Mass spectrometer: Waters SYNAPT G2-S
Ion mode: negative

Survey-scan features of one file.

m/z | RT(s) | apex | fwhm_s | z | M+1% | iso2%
558.236 | 570 | 7.8e2 | 10 | - | - | -
940.506 | 570 | 6.4e2 | 16 | - | - | -
280.235 | 571 | 8.4e2 | 8 | - | - | -
438.264 | 571 | 8.4e2 | 7 | - | - | -
580.291 | 571 | 8.1e2 | 17 | - | - | -
608.318 | 571 | 6.4e2 | 14 | - | - | -
639.359 | 573 | 1.4e3 | 7 | - | - | -
807.498 | 573 | 7.3e2 | 17 | - | - | -
925.491 | 573 | 7.3e2 | 15 | - | - | -
899.558 | 573 | 6.4e2 | 6 | - | - | -
536.298 | 574 | 1.7e3 | 7 | - | - | -
618.210 | 574 | 9.6e2 | 16 | - | - | -
892.477 | 574 | 9.0e2 | 13 | - | - | -
949.510 | 575 | 1.3e3 | 6 | - | - | -
823.385 | 575 | 1.2e3 | 21 | - | - | -
821.367 | 575 | 1.1e3 | 14 | - | - | -
841.436 | 575 | 9.2e2 | 9 | - | - | -
794.415 | 575 | 8.0e2 | 19 | - | - | -
622.302 | 575 | 7.3e2 | 9 | - | - | -
839.413 | 575 | 7.2e2 | 10 | - | - | -
938.495 | 575 | 6.7e2 | 7 | - | - | -
820.521 | 576 | 1.2e3 | 18 | - | - | -
795.393 | 576 | 1.2e3 | 22 | - | - | -
757.376 | 576 | 8.7e2 | 17 | - | - | -
969.549 | 576 | 8.5e2 | 83 | - | - | -
853.307 | 576 | 7.8e2 | 5 | - | - | -
772.400 | 576 | 6.4e2 | 9 | - | - | -
704.374 | 576 | 6.3e2 | 7 | - | - | -
503.290 | 577 | 1.3e3 | 6 | - | - | -
999.540 | 577 | 8.9e2 | 9 | - | - | -
837.402 | 577 | 7.7e2 | 14 | - | - | -
565.314 | 577 | 7.2e2 | 14 | - | - | -
961.480 | 577 | 6.8e2 | 10 | - | - | -
664.381 | 577 | 6.4e2 | 17 | - | - | -
835.423 | 577 | 5.7e2 | 11 | - | - | -
715.508 | 577 | 5.1e2 | 9 | - | - | -
811.419 | 578 | 1.0e3 | 31 | - | - | -
844.497 | 578 | 7.2e2 | 10 | - | - | -
568.530 | 578 | 6.2e2 | 5 | - | - | -
666.208 | 579 | 1.1e3 | 11 | - | - | -
